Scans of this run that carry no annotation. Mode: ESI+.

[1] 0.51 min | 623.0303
269.9316[14];
331.9517[19];
351.9615[22];
393.9724[39];
395.9660[25];
413.9705[18];
455.9873[33];
457.9924[26];
475.9892[33];
477.9923[19];
540.0067[55];
558.0137[33];
559.0184[18];
623.0319[100]

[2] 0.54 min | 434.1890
112.0381[4];
112.1110[3];
120.0797[2];
127.0856[7];
129.1371[3];
146.0276[5];
153.0392[5];
155.1184[2];
159.0610[4];
169.0962[18];
170.0999[3];
183.1119[3];
201.0698[12];
202.0677[2];
216.1435[2];
218.0910[2];
240.1731[3];
267.1817[3];
304.1134[2];
374.1778[2];
392.1765[6];
434.1890[100]

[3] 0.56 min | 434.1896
110.0948[5];
112.1108[6];
127.0860[9];
129.1443[7];
146.1642[5];
151.0849[3];
153.0401[11];
159.0613[5];
166.0862[7];
167.1045[3];
169.0974[9];
184.1145[5];
201.0689[11];
222.1655[3];
227.1021[5];
232.1073[3];
260.1467[4];
269.1163[3];
322.1479[3];
350.1790[4];
432.2090[3];
434.1890[100]

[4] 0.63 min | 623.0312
129.1010[15];
204.9734[25];
247.9342[18];
274.9265[15];
289.9493[21];
291.9374[20];
310.9322[18];
331.9534[24];
332.9459[15];
349.9577[20];
351.9644[26];
393.9691[29];
413.9759[39];
455.9870[30];
457.9840[16];
460.0161[17];
477.9895[69];
495.9981[17];
540.0053[84];
541.0109[18];
558.0182[25];
623.0327[100]

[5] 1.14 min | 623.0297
186.9631[13];
245.9332[13];
247.9369[21];
250.9043[12];
268.9890[14];
269.9382[21];
269.9997[14];
289.9424[29];
290.9297[14];
331.9549[18];
349.9636[21];
373.9672[18];
391.9794[14];
393.9704[36];
411.9798[18];
413.9718[25];
415.9670[23];
455.9896[14];
475.9940[43];
477.9873[33];
540.0082[100];
623.0294[52]

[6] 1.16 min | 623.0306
125.9889[17];
168.0018[16];
204.9699[16];
245.9357[15];
254.9274[17];
274.9323[16];
289.9442[18];
291.9494[20];
329.9585[24];
331.9560[15];
333.9539[27];
351.9594[23];
393.9696[41];
413.9766[46];
415.9738[26];
416.9585[22];
457.9833[18];
475.9930[32];
477.9869[53];
540.0050[100];
558.0128[37];
623.0294[84]

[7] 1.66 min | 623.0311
267.9405[12];
270.9833[18];
274.9307[14];
289.9423[21];
291.9342[15];
292.9282[14];
306.9545[14];
309.9540[13];
331.9529[20];
349.9655[14];
351.9579[21];
353.9492[13];
393.9697[36];
413.9774[20];
414.9543[12];
415.9722[15];
455.9894[13];
475.9942[26];
477.9916[22];
540.0077[64];
558.0221[23];
623.0322[100]

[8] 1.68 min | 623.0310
182.9725[14];
245.9395[11];
274.9310[11];
288.9291[15];
291.9394[24];
309.9460[16];
329.9598[29];
331.9549[35];
334.9292[18];
351.9597[25];
371.9703[15];
393.9693[31];
413.9747[24];
415.9724[19];
455.9881[19];
457.9830[19];
475.9963[38];
476.9944[13];
477.9857[44];
540.0038[67];
558.0187[33];
623.0355[100]

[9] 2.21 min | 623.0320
225.9943[15];
247.9324[29];
287.9535[22];
289.9455[24];
290.9279[27];
331.9555[29];
351.9615[32];
352.9489[23];
354.9422[18];
393.9724[34];
395.9596[17];
411.9837[15];
414.9823[21];
415.9741[24];
455.9847[44];
457.9814[22];
475.9921[28];
477.9862[32];
540.0026[66];
541.0055[24];
558.0166[32];
623.0319[100]

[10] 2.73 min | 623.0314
170.9681[13];
247.9978[11];
269.9366[11];
289.9406[15];
290.0129[13];
290.9268[12];
291.9423[13];
329.9574[11];
331.9550[19];
351.9612[34];
353.9583[14];
393.9697[44];
413.9714[22];
455.9858[28];
475.9940[26];
477.9862[42];
478.9774[15];
495.9995[20];
540.0044[56];
541.0085[11];
558.0183[29];
623.0308[100]

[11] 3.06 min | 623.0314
127.0496[27];
232.9209[17];
287.9524[17];
288.9328[18];
289.9446[22];
290.9318[17];
292.9269[24];
331.9559[36];
351.9634[28];
393.9701[74];
413.9758[24];
415.9777[30];
455.9857[47];
475.9871[36];
477.9991[33];
493.9969[21];
540.0060[69];
541.0035[17];
558.0123[46];
620.3616[18];
621.3667[19];
623.0297[100]

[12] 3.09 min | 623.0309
208.9651[15];
216.0943[25];
229.9229[19];
247.9297[24];
250.9124[21];
260.0829[28];
268.9819[16];
329.9579[18];
352.9419[20];
393.9676[48];
413.9753[29];
415.9648[21];
444.2023[19];
455.9867[18];
457.9798[20];
475.9890[40];
478.9833[26];
540.0038[75];
541.0045[18];
558.0158[39];
620.2997[18];
623.0312[100]

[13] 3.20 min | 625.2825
131.0829[9];
135.0455[10];
136.0715[9];
145.0620[8];
159.0759[16];
173.0580[10];
198.0855[10];
199.1466[10];
201.1230[15];
260.0868[24];
295.1660[9];
331.1265[14];
345.1761[8];
444.2074[22];
457.9849[11];
475.9927[9];
477.9852[20];
540.0060[14];
622.0294[100];
623.0311[35];
623.3341[8];
625.2846[45]

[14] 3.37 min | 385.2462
120.0796[19];
126.0546[6];
129.1010[18];
136.0789[6];
143.1165[13];
164.0660[6];
177.1018[11];
179.1155[6];
182.0802[6];
201.1190[6];
205.0928[10];
207.1143[16];
215.1388[100];
216.1420[10];
229.1543[91];
230.1604[9];
231.1653[6];
235.1068[7];
247.1063[6];
270.1822[9];
274.1723[6];
385.2417[11]

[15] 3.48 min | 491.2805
136.0754[14];
185.1590[10];
187.1089[8];
200.1392[10];
203.0994[10];
213.1575[9];
215.1385[100];
216.0991[9];
216.1431[14];
217.1416[9];
229.1544[13];
243.1340[10];
244.0916[16];
249.1257[15];
263.1393[11];
277.1537[13];
279.1330[49];
280.1340[13];
342.2011[15];
357.1773[15];
438.2162[9];
491.2775[15]

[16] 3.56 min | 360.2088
120.0807[16];
136.0773[6];
141.1019[14];
143.1187[11];
156.1026[9];
183.1121[12];
184.0935[6];
186.1222[13];
189.1234[7];
195.0670[6];
201.1239[100];
202.1279[10];
203.1223[7];
213.1254[9];
214.1198[9];
215.1372[7];
219.1498[9];
229.1181[38];
230.1227[8];
245.1239[10];
247.1427[13];
342.2000[7]

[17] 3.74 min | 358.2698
129.1041[8];
146.1182[7];
199.1815[100];
200.1829[17];
201.1209[8];
227.1756[82];
228.1763[14];
229.1007[9];
229.1802[5];
245.1863[9];
358.2703[8]

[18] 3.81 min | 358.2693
103.0516[7];
120.0808[9];
183.1094[5];
187.1048[10];
188.1096[4];
199.1793[100];
200.1828[10];
219.1490[7];
227.1756[72];
228.1791[13];
229.1496[7];
241.0964[6];
245.1830[28];
246.1873[13];
282.1864[5];
358.2673[11]

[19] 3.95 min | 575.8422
120.0817[8];
129.0651[8];
133.0854[21];
137.0593[7];
159.0903[8];
187.1042[8];
187.1433[35];
188.1476[7];
215.1387[19];
216.1411[7];
243.1207[8];
247.1110[100];
248.1129[15];
249.1091[17];
323.2239[8];
360.1961[13];
374.1897[7];
375.1993[7];
393.2109[8];
567.3392[9];
573.3554[8];
574.3269[36]

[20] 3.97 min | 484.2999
110.0730[9];
125.0969[8];
147.1157[9];
156.0749[9];
166.0838[14];
180.0981[13];
183.1148[9];
185.1288[8];
197.1338[10];
203.0993[8];
215.1381[10];
242.1524[9];
243.1332[20];
253.1963[9];
263.1410[8];
345.2434[10];
353.1815[16];
355.2310[11];
395.2931[26];
413.3008[21];
438.2973[9];
484.2997[100]

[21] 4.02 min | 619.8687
133.0876[71];
177.1119[49];
185.0966[38];
187.1085[44];
215.1397[43];
227.1041[38];
231.1711[32];
244.1269[41];
263.1385[39];
266.1493[36];
331.9501[35];
356.2035[36];
373.1788[36];
415.2534[44];
463.2432[37];
475.9913[39];
477.9938[32];
488.2464[42];
540.0077[100];
558.0119[32];
617.3520[32];
618.3502[53]

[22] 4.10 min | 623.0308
219.1106[20];
228.1298[20];
269.9400[19];
287.9525[21];
311.9504[28];
312.0016[26];
331.9488[23];
343.1709[18];
393.9724[66];
395.9713[35];
413.9733[20];
415.9677[28];
416.9515[27];
455.9903[18];
475.9906[41];
477.9905[63];
538.0282[19];
540.0047[74];
541.0096[21];
558.0187[44];
621.3326[22];
623.0294[100]

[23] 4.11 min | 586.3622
126.0548[5];
159.0917[5];
164.0712[7];
166.0882[6];
185.1609[6];
199.1804[18];
212.0719[5];
215.1418[8];
217.0684[5];
227.1764[21];
229.1552[8];
247.1119[100];
248.1141[14];
249.1088[9];
263.1392[6];
340.2598[12];
341.1542[4];
360.1936[10];
372.2097[5];
583.3723[7];
584.3901[5];
586.3630[20]

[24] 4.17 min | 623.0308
133.0846[26];
136.0749[23];
159.0926[32];
229.1113[25];
229.1582[27];
285.9527[19];
289.9401[22];
290.9293[20];
301.1613[20];
309.9505[22];
343.1598[24];
351.9626[19];
393.9715[48];
413.9763[21];
415.9717[37];
455.9874[37];
465.2113[19];
475.9933[20];
477.9858[60];
540.0054[75];
558.0161[30];
623.0309[100]

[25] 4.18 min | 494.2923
103.0571[4];
120.0813[11];
128.0718[23];
156.1016[5];
159.1188[4];
184.0730[5];
213.1571[5];
281.2257[5];
299.2339[5];
313.1565[6];
474.3584[100];
475.3607[29];
476.3592[8];
494.2931[5]

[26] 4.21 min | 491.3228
120.0800[8];
128.0715[6];
159.0903[7];
166.0863[5];
213.1586[10];
229.1594[5];
234.1654[4];
279.1700[6];
281.2261[6];
299.2380[7];
474.3574[100];
475.3598[41];
476.3647[6];
489.3142[4]

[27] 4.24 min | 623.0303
245.9326[8];
291.9450[8];
301.1528[10];
331.9547[15];
343.1635[17];
344.1732[20];
345.1744[8];
393.9730[10];
394.2124[10];
415.9689[8];
438.1945[11];
452.2201[8];
466.2330[74];
467.2396[30];
468.2452[22];
469.2484[9];
540.0043[21];
558.0167[12];
591.3179[100];
592.3202[22];
593.3265[17];
623.0321[27]

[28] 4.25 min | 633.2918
171.1124[7];
181.0513[8];
226.1149[5];
229.1545[15];
233.1626[6];
285.1133[5];
333.0642[6];
343.1310[9];
345.1490[6];
368.1364[6];
436.1866[10];
442.2759[6];
450.2012[41];
451.2064[6];
465.2290[12];
466.2312[6];
491.2002[6];
508.2060[59];
509.2138[23];
510.2166[12];
631.2288[6];
633.2917[100]

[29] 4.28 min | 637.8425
120.0801[13];
132.1001[9];
196.0957[9];
213.1584[13];
226.1149[18];
229.1548[100];
230.1578[29];
245.1288[9];
289.1472[9];
333.0611[14];
341.2188[17];
343.1306[22];
345.1425[9];
355.1604[18];
510.2244[27];
511.2259[15];
545.3029[12];
546.3035[18];
583.3100[15];
623.3065[12];
635.3129[39];
636.3079[34]

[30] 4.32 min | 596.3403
285.1593[7];
343.1662[72];
344.1739[100];
345.1758[54];
346.1780[8];
468.2477[8];
469.2547[5];
593.3335[82];
594.3370[69]

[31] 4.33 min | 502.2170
120.0815[8];
180.1019[11];
190.0828[7];
215.0862[7];
215.1367[9];
227.1800[7];
229.1011[8];
230.1007[7];
245.1891[7];
275.1039[6];
279.1676[6];
284.1267[6];
289.1246[7];
317.1481[7];
343.1670[8];
345.1431[100];
346.1460[19];
347.1374[7];
348.1291[59];
349.1357[12];
469.2216[11];
502.2209[11]

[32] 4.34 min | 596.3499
166.0866[4];
285.1594[7];
343.1660[48];
344.1729[100];
345.1784[71];
346.1813[11];
468.2484[5];
469.2537[4];
470.2647[13];
593.3314[80];
594.3358[52];
596.3502[13]

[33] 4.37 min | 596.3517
166.0857[8];
180.1040[5];
285.1600[7];
343.1652[35];
344.1725[81];
345.1799[100];
346.1826[16];
470.2645[31];
471.2691[11];
593.3301[39];
594.3350[29];
596.3505[24]

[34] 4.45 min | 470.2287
138.0534[6];
138.0915[5];
169.0999[8];
183.1175[5];
199.1473[5];
251.1794[8];
252.1790[5];
269.1928[6];
285.1246[6];
309.1245[5];
327.1339[6];
327.2305[6];
345.1440[100];
346.1462[30];
353.2428[5];
377.2810[5];
395.2966[7];
413.3055[7];
431.3150[7];
433.3242[7];
468.3048[4];
470.2295[16]

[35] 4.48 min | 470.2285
110.0702[5];
119.0854[6];
162.0903[4];
166.0854[8];
180.1027[7];
219.1716[4];
253.1940[5];
266.1386[4];
267.1112[5];
284.1299[5];
285.1270[5];
287.2005[4];
317.1495[9];
327.1372[5];
345.1434[100];
346.1466[20];
347.1533[8];
413.3013[6];
431.3144[6];
470.2274[37]

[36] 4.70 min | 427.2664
107.0851[10];
145.1026[5];
186.0726[9];
195.0922[7];
239.1445[5];
239.1836[9];
313.1848[6];
337.2826[8];
353.2517[6];
355.2657[13];
356.2678[8];
425.2491[6];
427.2675[100]

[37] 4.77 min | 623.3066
133.0845[22];
146.0950[14];
177.1079[20];
243.1418[14];
248.9832[12];
257.1267[14];
299.1395[20];
301.1512[15];
304.1141[12];
331.9553[18];
351.9622[23];
393.9716[33];
415.9740[15];
455.9915[12];
468.2157[22];
475.9861[13];
477.9877[18];
482.2362[13];
540.0068[50];
558.0156[20];
605.2964[12];
623.3059[100]

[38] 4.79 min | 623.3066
102.0696[16];
133.0860[17];
146.0930[22];
155.0974[22];
168.1061[26];
177.1119[20];
232.1290[14];
269.9380[15];
299.1392[14];
301.1535[27];
393.9707[29];
413.9757[16];
415.9634[15];
422.2053[15];
455.9866[21];
468.2108[27];
475.9911[16];
477.9934[25];
540.0051[39];
558.0144[20];
605.2929[36];
623.3050[100]

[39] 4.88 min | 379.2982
135.0808[4];
147.0808[11];
161.0962[5];
163.0756[8];
175.0757[7];
175.1124[4];
245.1901[5];
344.2584[13];
361.2865[100];
362.2877[20];
379.2971[80]

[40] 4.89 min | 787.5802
120.0780[5];
273.1860[10];
290.2072[9];
344.2586[11];
361.2867[44];
362.2859[10];
363.2789[5];
379.2954[100];
380.2974[21];
785.3163[8]

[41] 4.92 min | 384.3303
348.2878[13];
349.2899[7];
365.3163[100];
366.3188[45];
384.3301[5]

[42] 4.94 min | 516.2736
142.9397[4];
145.0990[6];
162.0221[5];
162.1120[100];
163.1147[9];
211.1475[4];
252.1406[5];
313.1573[8];
327.2020[5];
381.3147[8];
399.3213[8];
417.3318[6];
457.1990[6];
499.3107[5];
514.3511[31];
516.2745[15]

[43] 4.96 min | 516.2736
95.0841[4];
162.1125[100];
163.1152[10];
185.1355[6];
199.1487[5];
213.1705[5];
252.1383[6];
299.2405[4];
355.1643[5];
381.3151[5];
382.3122[4];
399.3258[17];
400.3292[7];
401.3272[5];
417.3314[7];
457.1976[17];
497.2961[5];
514.3522[18];
516.2736[23]

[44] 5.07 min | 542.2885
103.0407[7];
107.0850[5];
119.0835[7];
162.0229[6];
162.1131[100];
163.1170[16];
203.1023[6];
211.1476[5];
355.2618[12];
356.2637[7];
362.2190[6];
373.2774[16];
374.2793[7];
385.3092[9];
387.3151[5];
403.3181[7];
421.2367[6];
483.2253[7];
484.2250[6];
501.2494[5];
503.2525[5];
542.2905[14]

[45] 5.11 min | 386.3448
350.3048[17];
351.3077[5];
367.3319[100];
368.3338[28];
386.3444[7]

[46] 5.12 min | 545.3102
103.0408[5];
162.1128[100];
163.1143[16];
339.1720[5];
362.2185[5];
421.2362[5];
483.2141[12];
542.2890[8];
543.2919[8];
545.3088[6]

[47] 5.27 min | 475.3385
109.0957[5];
123.1182[6];
139.1085[5];
149.1332[5];
159.1146[5];
287.1540[8];
457.2906[8];
473.3281[21];
475.3378[100]

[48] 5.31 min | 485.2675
162.1125[100];
163.1140[6];
164.1477[4];
255.2088[5];
402.3450[6];
426.1934[9];
485.2639[24]

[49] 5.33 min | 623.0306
204.0868[22];
269.9372[23];
288.9292[17];
291.9447[20];
298.1314[26];
331.9573[29];
351.9587[20];
373.9584[19];
393.9718[59];
395.9598[18];
407.1778[18];
413.9728[38];
415.9672[23];
455.9854[32];
466.1972[38];
475.9966[34];
477.9882[24];
540.0032[63];
558.0162[49];
603.2746[17];
621.2900[64];
623.0311[100]

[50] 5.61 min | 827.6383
193.1175[5];
201.1671[6];
255.1763[4];
309.2578[52];
310.2603[6];
311.2655[5];
337.2525[18];
355.2636[46];
356.2663[15];
357.2771[8];
373.2727[46];
374.2771[14];
391.2831[100];
392.2883[31];
393.2940[7];
413.2615[6];
414.2724[5];
417.3412[5];
418.3283[4];
435.2350[6];
435.3524[5];
441.2851[5]

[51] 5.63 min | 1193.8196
413.2672[100];
414.2694[27];
803.5428[40];
804.5473[17];
805.5469[4]

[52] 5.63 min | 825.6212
145.1007[4];
149.1303[6];
199.1501[4];
309.2584[41];
310.2598[13];
319.2386[5];
327.2672[4];
337.2529[14];
355.2626[32];
356.2656[7];
373.2728[45];
374.2773[6];
381.3037[4];
391.2846[100];
392.2856[38];
413.2651[6];
417.3365[4];
430.2403[4];
431.2465[6];
432.2858[4];
434.3041[4];
436.2444[5]

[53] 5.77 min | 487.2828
103.0398[5];
122.0643[5];
145.1022[7];
147.1182[5];
162.1133[100];
163.1166[8];
164.1238[5];
168.0659[5];
189.1684[8];
190.1620[7];
205.1604[10];
219.1717[6];
299.2527[7];
371.2579[5];
407.3217[14];
408.3322[10];
425.3402[10];
426.3453[5];
428.2076[18];
454.3377[7];
471.3524[8];
487.2853[34]

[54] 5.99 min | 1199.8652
415.2826[100];
416.2852[25];
433.2925[10];
807.5740[36];
808.5787[18];
809.5803[7]

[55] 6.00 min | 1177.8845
339.2680[7];
357.2805[100];
358.2828[32];
375.2892[9];
785.5930[57];
786.5959[30];
787.5987[8]

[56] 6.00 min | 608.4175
147.1196[5];
149.0831[4];
149.1314[8];
181.1206[10];
215.1787[6];
235.1686[6];
250.1871[4];
261.1894[4];
275.2026[5];
339.2729[6];
357.2776[100];
358.2825[17];
375.2939[6];
413.2289[7];
414.2425[6];
431.2453[19];
432.2458[12];
449.2542[22];
450.2622[7];
467.2678[13];
599.9070[8];
608.4129[22]

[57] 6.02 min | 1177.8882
195.1379[6];
215.1794[5];
243.2111[5];
321.2581[5];
339.2693[41];
340.2723[9];
357.2824[100];
357.9023[12];
358.2848[86];
359.2855[17];
375.2903[52];
376.2932[14];
767.5793[5];
785.5947[94];
786.5984[82];
787.5999[45];
788.6030[8]

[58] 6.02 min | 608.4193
109.0992[10];
145.0991[7];
161.1310[9];
175.1472[13];
181.1195[9];
195.1368[7];
215.1795[12];
244.2076[6];
247.1712[7];
275.2007[6];
357.2778[100];
358.2827[24];
414.2403[6];
421.2736[9];
431.2453[22];
432.2554[10];
449.2573[65];
450.2600[17];
467.2678[31];
468.2714[11];
590.9284[6];
608.4180[23]

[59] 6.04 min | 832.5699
299.2589[43];
300.2615[8];
422.2666[5];
440.2784[100];
441.2798[23];
442.2818[4]

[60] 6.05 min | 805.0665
357.2785[12];
358.2837[6];
415.2824[100];
416.2864[16];
433.2914[14]

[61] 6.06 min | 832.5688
155.0104[19];
299.2574[56];
300.2607[11];
357.2777[10];
379.2216[6];
383.3299[4];
422.2658[8];
439.3525[4];
440.2770[100];
441.2737[25]

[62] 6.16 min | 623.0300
162.1119[33];
247.9337[19];
265.9420[18];
289.9387[20];
290.9281[24];
309.9558[21];
312.1552[20];
331.9517[50];
351.9598[17];
393.9695[21];
394.9753[18];
413.9770[39];
415.9742[44];
416.9644[21];
455.9852[20];
475.9847[29];
477.9891[35];
478.9859[17];
531.2411[22];
540.0040[100];
558.0131[36];
623.0276[68]

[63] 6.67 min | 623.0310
155.0103[15];
210.9213[22];
254.9304[16];
269.9388[13];
274.9245[16];
288.9326[16];
289.9438[17];
292.9238[21];
309.9563[20];
331.9560[19];
351.9556[16];
393.9705[31];
413.9789[39];
414.9757[21];
415.9687[29];
451.2728[14];
455.9902[50];
475.9964[26];
477.9920[38];
540.0037[100];
558.0113[21];
623.0310[71]

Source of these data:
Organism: Homo sapiens
MS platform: maXis
Study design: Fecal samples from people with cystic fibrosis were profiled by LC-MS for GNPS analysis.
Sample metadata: clinical group: cystic fibrosis; material: feces
Dataset: CF Fecal study
